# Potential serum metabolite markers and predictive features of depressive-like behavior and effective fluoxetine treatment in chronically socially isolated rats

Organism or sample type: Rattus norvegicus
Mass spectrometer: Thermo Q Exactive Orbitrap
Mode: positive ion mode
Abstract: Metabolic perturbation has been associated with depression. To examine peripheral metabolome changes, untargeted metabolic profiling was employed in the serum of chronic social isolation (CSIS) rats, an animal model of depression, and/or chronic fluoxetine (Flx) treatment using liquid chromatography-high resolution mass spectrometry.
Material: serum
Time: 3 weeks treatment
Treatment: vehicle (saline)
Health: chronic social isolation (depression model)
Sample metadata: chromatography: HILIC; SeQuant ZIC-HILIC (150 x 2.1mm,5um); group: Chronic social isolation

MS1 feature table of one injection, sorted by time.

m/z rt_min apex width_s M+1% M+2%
358.2942 6.16 2.8e5 17 - -
752.5551 6.16 2.9e4 40 - -
168.1016 6.22 2.5e5 17 - -
152.1067 6.22 2.9e4 20 - -
104.1068 6.28 1.4e6 13 - -
132.1017 6.28 1.2e6 27 - -
176.1277 6.28 8.0e5 13 - -
113.1071 6.28 5.1e5 20 9 -
235.1071 6.28 4.9e5 13 - -
342.2629 6.28 4.7e5 17 18 -
150.0911 6.28 4.3e5 20 - -
234.0675 6.28 1.8e5 13 - -
156.1380 6.28 1.7e5 17 - -
179.1174 6.28 1.6e5 13 - -
185.0593 6.28 1.2e5 13 - -
63.0185 6.28 1.0e5 13 - -
168.0566 6.28 8.1e4 17 - -
174.1485 6.28 8.0e4 17 - -
83.0672 6.28 7.2e4 54 - -
236.0645 6.28 6.2e4 13 - -
742.5335 6.28 5.3e4 27 - -
366.2629 6.28 3.7e4 13 - -
144.1380 6.28 3.6e4 20 - -
202.1797 6.28 3.3e4 20 - -
105.0443 6.28 3.2e4 57 - -
131.5334 6.28 3.0e4 27 - -
92.0367 6.28 2.4e4 107 - -
269.0945 6.33 8.6e5 14 10 -
268.1107 6.33 2.0e5 14 - -
256.0727 6.33 1.1e5 17 - -
467.3001 6.33 8.9e4 17 70 -
136.0754 6.33 7.2e4 36 - -
330.2627 6.33 7.1e4 13 - -
328.2472 6.33 6.8e4 20 - -
82.0416 6.33 6.2e4 137 - -
67.0291 6.33 4.2e4 83 - -
129.1020 6.33 3.8e4 84 - -
740.5189 6.33 3.7e4 20 - -
143.1176 6.33 3.6e4 17 - -
142.0860 6.33 3.3e4 81 - -
